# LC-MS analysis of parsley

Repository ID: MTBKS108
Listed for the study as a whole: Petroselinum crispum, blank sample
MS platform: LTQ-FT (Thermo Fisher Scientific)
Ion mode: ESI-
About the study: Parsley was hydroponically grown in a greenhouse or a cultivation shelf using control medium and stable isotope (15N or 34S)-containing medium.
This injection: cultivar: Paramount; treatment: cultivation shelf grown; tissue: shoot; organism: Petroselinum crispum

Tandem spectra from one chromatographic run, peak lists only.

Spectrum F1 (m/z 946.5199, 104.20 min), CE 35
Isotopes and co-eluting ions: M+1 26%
m/z	RelativeIntensity
277.3413	43
361.3980	9
379.0950	100
380.1198	59
397.2165	100
398.2808	71
400.2198	9
415.1575	32
416.2607	10
629.3080	37
630.1042	18
632.2552	14
646.9927	30
648.1226	17
649.2596	9
657.3344	55
658.0911	37
660.2507	10
674.7463	28
675.4460	33
676.2889	23
770.6452	10
882.2298	39
883.9775	12
887.0964	11
908.0400	42
909.3699	25
910.2441	37

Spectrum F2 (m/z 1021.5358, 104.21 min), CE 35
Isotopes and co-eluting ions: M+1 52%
m/z	RelativeIntensity
579.5674	25
703.8969	76
733.9900	49
755.5400	27
789.3809	17
977.1219	31
979.0873	100
1003.8716	30
1004.6660	72
1006.1069	91

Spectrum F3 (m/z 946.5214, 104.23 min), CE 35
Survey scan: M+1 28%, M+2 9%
m/z	RelativeIntensity
277.2447	24
278.1909	12
345.0461	6
361.1977	8
379.1769	43
380.1984	43
397.2140	100
398.2177	24
399.1891	10
415.3745	17
629.1619	32
630.3755	13
631.3798	8
647.1595	10
648.1683	13
657.2183	66
658.1602	38
659.2713	6
675.3847	18
676.2415	14
851.4586	6
863.3544	8
882.0798	33
883.9086	6
907.2515	28
908.5040	13
909.4910	15
928.7889	11

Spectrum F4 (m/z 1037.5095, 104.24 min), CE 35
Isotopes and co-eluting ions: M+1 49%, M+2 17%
m/z	RelativeIntensity
331.2509	86
957.7780	29
975.7657	100
979.6758	97
994.7314	62

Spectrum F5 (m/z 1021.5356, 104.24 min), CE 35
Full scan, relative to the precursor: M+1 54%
m/z	RelativeIntensity
495.5474	37
611.6830	94
769.6348	84
775.8430	44
838.3864	15
918.2119	100
977.7783	34

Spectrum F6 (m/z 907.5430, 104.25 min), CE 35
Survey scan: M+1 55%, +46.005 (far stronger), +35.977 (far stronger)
m/z	RelativeIntensity
277.2531	14
301.0405	4
368.4070	3
379.2240	72
397.2366	30
415.0524	2
507.3271	5
547.5272	9
603.5579	7
629.2379	92
644.2197	3
647.3273	10
652.5257	4
655.1616	5
657.1901	100
675.2101	21
714.5557	5
771.7147	5
779.7459	9
818.8759	10
831.4977	9
845.6272	6
848.8105	3
859.1935	4
860.6187	19
861.9323	8
886.9476	3
888.5017	6

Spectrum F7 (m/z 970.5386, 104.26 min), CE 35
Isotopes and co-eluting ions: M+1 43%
m/z	RelativeIntensity
369.6564	9
450.2107	5
785.7812	100
856.4866	31
888.0363	41
916.7124	8
925.7107	33
926.5827	36
954.2607	89
954.9526	14
955.8206	17

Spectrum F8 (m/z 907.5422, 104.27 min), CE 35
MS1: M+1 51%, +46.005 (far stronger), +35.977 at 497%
m/z	RelativeIntensity
269.2428	6
277.2354	50
287.2287	7
356.2695	4
379.2878	85
393.2260	5
397.2232	100
415.0027	23
451.4042	6
565.0969	5
629.2032	97
647.2630	36
657.1612	81
665.7961	5
675.2411	35
701.9282	3
720.8292	5
735.5894	6
761.8249	8
779.8785	4
834.3124	3
847.9143	4
860.6107	9
872.8838	4
876.6616	6
880.3556	8
889.1983	14
891.3643	5

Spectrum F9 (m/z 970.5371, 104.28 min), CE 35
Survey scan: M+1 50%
m/z	RelativeIntensity
503.1858	35
599.3599	37
655.9858	15
663.5004	8
674.5815	36
790.2079	17
834.9592	34
859.7728	8
862.9450	30
874.2849	36
897.8804	5
909.9756	11
911.4634	98
915.7427	46
918.1998	8
926.6088	98
928.6034	7
929.5540	7
953.4313	5
954.7644	100

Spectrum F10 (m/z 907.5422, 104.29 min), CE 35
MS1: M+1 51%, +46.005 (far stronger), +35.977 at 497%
m/z	RelativeIntensity
269.9481	4
301.3205	7
328.2619	3
379.1374	72
380.4508	28
397.0821	22
398.2820	11
415.3446	7
505.1854	6
557.7271	6
570.6451	10
612.4720	5
629.1236	100
630.3321	36
647.7897	29
652.6092	3
657.0692	47
658.3748	47
666.1091	3
675.1901	22
744.9175	3
786.9069	4
797.0181	3
814.6585	3
872.0564	6
889.6373	14
890.3915	13
891.2091	8

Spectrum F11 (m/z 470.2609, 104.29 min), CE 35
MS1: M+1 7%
m/z	RelativeIntensity
195.8486	2
205.0921	2
232.0115	18
390.1887	3
395.7393	10
407.3889	6
410.2375	6
425.6990	25
426.4006	100
427.3395	4
439.7260	6
440.4537	8
451.4334	50
452.2827	60
455.3572	17
456.5128	11

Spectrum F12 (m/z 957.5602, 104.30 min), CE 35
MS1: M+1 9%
m/z	RelativeIntensity
475.4910	15
583.4504	19
584.3329	16
604.4367	11
627.4110	20
702.1160	15
710.6330	22
725.9289	23
731.8236	10
841.8535	23
844.0192	12
895.6909	16
897.8607	51
911.3134	100
913.0381	18
913.9424	8
939.9706	80

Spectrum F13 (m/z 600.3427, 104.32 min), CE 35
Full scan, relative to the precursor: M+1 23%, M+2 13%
m/z	RelativeIntensity
183.1478	12
205.0490	36
324.2425	36
335.2934	36
393.7911	16
425.1462	32
433.8453	18
441.4609	8
483.4119	14
485.1169	19
506.3568	20
537.5325	7
563.5748	50
567.4260	7
571.7044	55
581.3585	23
582.4921	100
583.4116	52
584.5914	16
585.4711	14

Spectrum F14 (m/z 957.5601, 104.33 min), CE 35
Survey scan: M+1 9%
m/z	RelativeIntensity
380.8530	47
427.3115	36
530.2003	65
579.3782	26
617.4687	54
626.1901	47
627.2534	14
645.5037	51
681.9158	58
770.9439	90
790.0237	28
841.0392	33
881.5845	11
883.9531	26
911.3821	88
937.1318	40
939.7259	100
940.3651	31

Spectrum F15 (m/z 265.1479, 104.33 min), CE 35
m/z	RelativeIntensity
96.9296	100

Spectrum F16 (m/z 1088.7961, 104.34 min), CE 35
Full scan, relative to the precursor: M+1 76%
m/z	RelativeIntensity
398.4853	12
521.3457	31
711.9452	8
712.7834	7
741.0380	16
758.6036	38
759.7853	4
776.6313	6
941.8586	13
1026.9291	24
1029.0615	3
1039.9613	16
1043.4740	100
1044.1121	8
1045.7024	7
1051.9379	12
1071.0035	27
1072.1866	11

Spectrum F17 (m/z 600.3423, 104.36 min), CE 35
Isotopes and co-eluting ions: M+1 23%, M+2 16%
m/z	RelativeIntensity
269.2664	4
283.9691	5
349.3654	35
407.8934	26
423.8593	20
453.9178	20
485.3675	11
523.7912	16
538.3725	13
556.0837	47
556.7122	29
557.5184	12
558.1374	14
563.3088	5
581.6564	100
582.6236	43
583.5266	5

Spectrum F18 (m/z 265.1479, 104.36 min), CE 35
m/z	RelativeIntensity
79.9369	95
106.9801	39
141.0052	18
162.9794	58
176.8792	22
184.9129	56
196.1306	43
207.0791	13
220.0131	60
223.0583	23
237.0918	100
246.8481	37

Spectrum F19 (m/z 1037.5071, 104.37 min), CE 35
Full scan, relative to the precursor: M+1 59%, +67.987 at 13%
m/z	RelativeIntensity
702.9438	20
1003.2314	62
1020.4160	21
1021.8751	100

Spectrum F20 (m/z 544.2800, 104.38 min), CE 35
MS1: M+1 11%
m/z	RelativeIntensity
212.8915	9
259.1379	11
343.9381	10
428.1919	12
447.4807	9
468.7859	23
470.4999	12
499.2341	80
500.4088	39
501.5953	46
508.4902	9
526.3632	100
528.4205	5

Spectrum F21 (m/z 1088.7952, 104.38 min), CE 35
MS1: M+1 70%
m/z	RelativeIntensity
355.1863	6
555.2750	18
713.5613	6
759.6025	55
788.8241	20
793.4941	12
833.2743	7
834.7932	15
981.8759	10
1015.9451	20
1043.3655	100
1044.0303	19
1045.8461	9

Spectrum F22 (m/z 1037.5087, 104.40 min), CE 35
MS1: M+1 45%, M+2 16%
m/z	RelativeIntensity
959.1405	56
995.9753	68
1007.8225	100
1019.6653	25
1021.9407	33

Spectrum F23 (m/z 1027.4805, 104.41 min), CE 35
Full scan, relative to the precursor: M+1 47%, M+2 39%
m/z	RelativeIntensity
509.4637	29
567.2642	12
642.4661	33
740.5207	12
759.8706	10
823.5391	23
933.5634	18
1008.7007	77
1010.1394	13
1011.5479	100
1012.2239	9

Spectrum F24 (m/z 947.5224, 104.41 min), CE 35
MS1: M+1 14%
m/z	RelativeIntensity
344.9102	10
381.2168	15
397.0191	49
398.2972	31
399.3272	59
417.0664	34
418.4812	11
630.1734	8
649.1470	100
659.2659	7
669.4838	12
677.0234	50
678.1898	19
679.1676	47
710.3469	8
792.3085	26
808.7776	80
830.9437	22
862.0274	51
883.0155	47
887.1022	27
888.2249	28
888.9332	11
909.3010	32
911.7213	29
919.4871	48
928.5010	18
930.2233	8

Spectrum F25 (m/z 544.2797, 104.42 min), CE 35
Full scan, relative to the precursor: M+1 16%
m/z	RelativeIntensity
170.0459	11
239.2969	10
245.0553	36
307.2993	16
331.2803	16
343.9973	44
355.0355	30
373.0544	15
466.2424	14
486.9848	10
492.6533	34
499.3414	44
500.5490	66
501.6104	6
502.4705	15
525.5971	32
526.5554	100
527.2099	36
529.7305	16
539.1705	26

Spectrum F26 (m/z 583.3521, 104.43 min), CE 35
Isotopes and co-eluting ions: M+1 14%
m/z	RelativeIntensity
242.2580	5
253.1150	9
255.3192	16
278.2142	2
282.2144	11
290.0843	6
302.2945	5
325.1857	6
367.3884	5
383.4443	13
422.2739	3
485.4200	26
520.9636	19
521.6702	9
527.2908	11
537.7122	21
539.4096	19
552.1042	6
552.7098	18
555.7899	17
563.0955	4
564.5521	23
565.5445	100
567.2729	2
581.4407	2

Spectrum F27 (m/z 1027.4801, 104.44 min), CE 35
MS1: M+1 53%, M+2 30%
m/z	RelativeIntensity
584.1506	12
663.4905	11
772.7972	5
910.0983	14
965.4358	13
983.4448	77
1008.1680	13
1009.4680	100
1010.1150	39
1010.8970	39

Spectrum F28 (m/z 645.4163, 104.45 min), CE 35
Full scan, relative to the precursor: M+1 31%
m/z	RelativeIntensity
245.1732	5
290.2520	2
293.2083	7
333.3558	3
341.6646	8
367.3745	8
399.0254	3
409.4445	3
433.3126	3
455.4092	2
497.2938	7
541.1417	3
550.5898	7
559.6641	11
581.1378	100
582.5963	4
583.4016	4
587.3390	4
591.6454	3
599.3276	13
600.6838	3
601.5628	47
603.4783	4
608.5053	3
609.3757	8
617.7899	3
627.5950	3

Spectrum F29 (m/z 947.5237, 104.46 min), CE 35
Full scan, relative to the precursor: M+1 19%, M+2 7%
m/z	RelativeIntensity
363.1094	9
379.2529	46
380.2405	42
397.1273	100
398.3550	32
399.3027	17
401.2412	24
511.4241	34
541.4530	23
629.2261	8
630.4184	33
640.9609	16
648.3312	26
658.5693	9
659.2918	17
660.1714	7
663.5664	12
739.2471	18
847.7585	16
857.9205	7
867.8005	7
882.9302	24
885.9504	16
902.9788	32
909.4985	30
915.7631	8
929.2496	12
932.7254	28

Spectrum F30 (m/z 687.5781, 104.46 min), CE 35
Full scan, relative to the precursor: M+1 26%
m/z	RelativeIntensity
255.3057	20
273.0784	5
277.1554	3
298.0923	6
307.2775	7
309.3510	4
337.2804	3
339.1657	9
359.1218	10
406.4215	5
433.1497	6
503.2540	4
527.5764	2
561.5814	6
586.2347	3
599.3632	4
611.4356	4
617.5391	3
627.7045	3
631.9294	6
641.7000	100
651.5729	11
655.2827	18
660.8044	3
669.6883	5
670.7010	4
671.6169	4
683.7207	6

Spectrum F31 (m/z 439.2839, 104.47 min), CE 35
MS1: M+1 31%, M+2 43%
m/z	RelativeIntensity
233.0100	4
271.1540	6
285.0177	3
297.2721	9
301.2134	2
307.2964	5
323.3384	4
327.1908	3
349.0747	28
355.4291	3
359.3354	8
377.4333	38
381.4449	38
382.7096	5
389.4283	9
394.7469	29
403.1397	16
411.2925	29
418.3816	22
420.3504	4
421.3880	100
435.2707	10

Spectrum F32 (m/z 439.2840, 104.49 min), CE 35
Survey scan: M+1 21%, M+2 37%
m/z	RelativeIntensity
180.9641	4
227.1714	3
234.2438	5
253.2733	7
285.0773	6
308.0491	6
321.2686	22
323.2304	4
328.2433	3
349.4123	6
351.3515	16
365.1936	3
367.3248	4
377.3596	26
379.7886	5
387.3598	9
394.3790	13
397.2884	5
403.3434	6
420.3284	11
421.4350	100
424.4886	6

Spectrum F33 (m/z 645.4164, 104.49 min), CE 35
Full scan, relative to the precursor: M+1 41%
m/z	RelativeIntensity
249.2587	7
266.8973	3
277.2410	16
293.0370	4
301.1318	3
315.2699	6
367.1905	4
388.2125	2
409.5015	4
525.7365	3
557.1871	2
571.1783	4
581.0353	100
598.1368	4
601.4517	39
607.3933	6
609.2687	10
625.1497	3
629.9328	2

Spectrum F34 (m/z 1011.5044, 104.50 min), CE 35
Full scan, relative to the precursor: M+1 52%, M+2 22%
m/z	RelativeIntensity
427.0424	45
440.4334	55
552.5961	43
640.9926	26
712.3890	9
728.3981	79
771.5081	77
820.5675	23
852.6245	17
866.0618	48
914.9180	49
927.0911	61
928.7262	49
951.6412	52
965.9360	73
966.8394	21
967.6208	57
970.1229	27
974.9443	33
992.8829	18
993.8954	100

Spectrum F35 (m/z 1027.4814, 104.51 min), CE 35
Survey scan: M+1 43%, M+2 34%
m/z	RelativeIntensity
537.9769	97
603.1958	41
706.5477	13
762.6387	9
965.6204	15
970.2144	6
983.3787	45
1009.7534	100
1010.7737	16

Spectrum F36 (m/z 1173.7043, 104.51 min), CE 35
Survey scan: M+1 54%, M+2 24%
m/z	RelativeIntensity
546.5685	19
583.3091	56
687.6628	13
773.6463	64
842.5336	100
887.9994	6
1069.1885	65
1089.0645	28
1127.2289	31
1153.9769	89

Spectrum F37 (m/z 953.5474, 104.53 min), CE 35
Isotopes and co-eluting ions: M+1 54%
m/z	RelativeIntensity
379.2317	5
629.0826	9
647.1528	5
657.2149	14
675.4825	2
893.9008	4
907.3138	100
916.6196	6
920.5818	2

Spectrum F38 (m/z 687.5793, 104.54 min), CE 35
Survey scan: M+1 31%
m/z	RelativeIntensity
281.3298	3
359.3119	6
410.0358	2
431.3193	6
595.4694	3
597.3121	4
629.3099	7
641.0854	4
641.7573	100
643.5228	3
655.1804	20
669.3540	21
671.1089	6

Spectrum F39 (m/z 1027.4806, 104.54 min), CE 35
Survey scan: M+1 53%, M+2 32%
m/z	RelativeIntensity
563.4506	9
647.5876	6
655.3552	11
716.4940	15
749.9231	18
759.5565	9
871.7024	5
874.0830	15
964.1445	15
966.2893	22
984.0803	19
998.4001	14
1009.7948	25
1010.6721	100

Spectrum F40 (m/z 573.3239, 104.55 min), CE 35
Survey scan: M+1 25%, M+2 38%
m/z	RelativeIntensity
514.8105	3
519.5673	100
528.9871	4
555.4429	5

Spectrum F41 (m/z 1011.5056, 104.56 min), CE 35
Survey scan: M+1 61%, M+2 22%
m/z	RelativeIntensity
405.3442	20
648.9922	40
664.6306	5
667.2764	6
676.1130	28
700.7684	32
714.5058	20
724.4468	6
744.1169	8
748.1524	27
806.8523	27
898.5948	8
924.0199	32
934.6575	8
937.0386	28
939.1322	4
940.8252	7
967.0735	21
969.3684	22
979.8809	7
992.3116	11
994.0233	100

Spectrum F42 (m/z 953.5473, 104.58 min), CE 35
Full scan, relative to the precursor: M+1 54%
m/z	RelativeIntensity
379.1145	8
397.3046	2
577.7001	3
629.4023	8
647.4026	4
656.6833	7
657.3591	12
669.4150	3
675.3164	3
703.2844	4
852.6964	2
888.9422	3
907.3320	100
917.7352	7
935.5683	6
937.7342	3

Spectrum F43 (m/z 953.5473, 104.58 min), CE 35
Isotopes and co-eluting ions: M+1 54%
m/z	RelativeIntensity
623.9804	4
676.3896	12
699.5301	4
701.5881	12
703.1033	3
753.5957	12
854.7866	11
894.0608	12
907.6829	100
908.4564	25
910.3781	4
921.8167	6
925.2258	6
935.8708	9
936.5967	4
938.6185	17

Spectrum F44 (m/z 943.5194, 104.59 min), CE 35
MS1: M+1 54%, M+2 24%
m/z	RelativeIntensity
277.2136	34
287.1259	9
301.1929	2
305.2018	7
361.1385	4
379.1613	53
397.2758	100
415.2474	21
537.5225	3
565.2474	3
629.1414	28
641.4403	3
642.8063	3
647.2212	19
657.2001	34
661.5692	6
675.1655	35
685.7319	2
811.4870	4
868.7704	7
898.6875	2
907.1649	44
907.8554	4
924.6239	11

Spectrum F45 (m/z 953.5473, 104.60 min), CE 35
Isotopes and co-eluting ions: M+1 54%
m/z	RelativeIntensity
381.4100	6
437.3533	10
553.2869	8
568.0483	17
571.6619	10
603.0251	9
608.0832	7
629.1337	7
631.2374	8
667.4669	29
691.7153	11
696.9128	12
699.8126	15
715.1246	15
771.7010	16
785.7822	13
865.1105	6
867.9952	16
869.9446	22
892.5308	6
893.5029	28
909.1510	100
909.8790	13
911.4595	8
918.7297	7
937.4495	21
938.7546	40
939.5247	27

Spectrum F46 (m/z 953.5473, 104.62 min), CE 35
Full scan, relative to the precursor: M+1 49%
m/z	RelativeIntensity
341.0701	8
379.1981	12
381.0703	9
460.2724	10
470.4965	9
510.2211	3
534.4443	3
629.4520	5
642.1406	3
649.9929	11
654.4634	3
657.2946	16
700.2443	15
703.2394	10
722.2078	11
779.5861	9
830.4826	7
853.4818	5
858.2515	6
893.9659	3
907.5688	100
908.6107	23
909.9293	25
911.7639	6
917.9271	7
918.6430	3
936.2639	3
938.0674	11

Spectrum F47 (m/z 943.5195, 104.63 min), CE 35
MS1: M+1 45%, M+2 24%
m/z	RelativeIntensity
305.1451	2
361.2217	4
379.2397	75
397.2512	100
415.1944	17
473.2203	3
511.2949	2
519.3535	3
537.6144	4
629.0881	35
633.9990	2
647.3033	17
657.0566	43
668.3370	3
674.6769	4
675.4038	20
687.7321	2
797.7033	2
855.6495	4
882.5225	4
903.2068	2
907.0430	61
924.5681	14
925.7148	13

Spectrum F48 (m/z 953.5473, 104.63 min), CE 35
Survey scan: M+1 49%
m/z	RelativeIntensity
270.1833	10
340.2111	60
397.2327	18
496.7743	8
499.6918	14
540.1995	78
653.2729	12
674.9368	15
699.1889	46
700.8010	66
751.5354	9
761.3499	18
772.0577	15
782.1590	52
813.9299	13
816.0919	83
841.7932	14
854.3063	17
871.3054	14
879.7547	14
895.9260	18
899.7105	32
908.2084	84
909.2316	68
911.0878	32
923.9589	12
937.8295	100
939.1360	49

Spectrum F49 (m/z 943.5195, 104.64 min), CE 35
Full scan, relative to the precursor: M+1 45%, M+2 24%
m/z	RelativeIntensity
278.1113	8
287.0611	4
302.0163	7
379.0833	50
397.2581	100
398.1337	21
415.0447	18
415.7404	3
629.1210	36
630.2281	8
647.3002	16
648.3542	17
657.2558	57
658.2852	30
674.2206	3
675.2415	29
676.1665	10
732.2664	3
768.4462	6
807.2623	4
868.2977	4
872.3850	5
885.4061	8
906.4101	4
907.2062	40
908.3491	36
926.0799	14
926.9208	8

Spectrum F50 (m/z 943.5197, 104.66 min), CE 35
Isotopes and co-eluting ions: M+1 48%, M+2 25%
m/z	RelativeIntensity
277.1492	44
287.1154	7
303.9764	3
331.2281	3
379.1323	79
397.2164	100
398.3006	11
415.2576	24
537.7023	3
629.2189	21
630.2641	14
647.3386	23
648.2264	14
657.2491	43
658.3088	28
674.9872	5
675.5901	4
693.3824	8
779.7151	3
800.0919	4
833.5087	5
864.0475	4
872.2183	6
882.0455	5
907.2799	33
908.3400	23
925.3327	10
926.3556	6

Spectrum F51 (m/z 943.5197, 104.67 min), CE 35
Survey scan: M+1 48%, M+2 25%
m/z	RelativeIntensity
277.2668	9
379.2333	13
380.2272	2
397.2084	18
398.1852	7
629.1402	7
630.3151	3
631.4827	3
649.5223	2
657.3446	5
658.4894	2
676.3073	7
677.3274	6
881.0130	100
901.0699	9
908.1210	5
926.7611	4
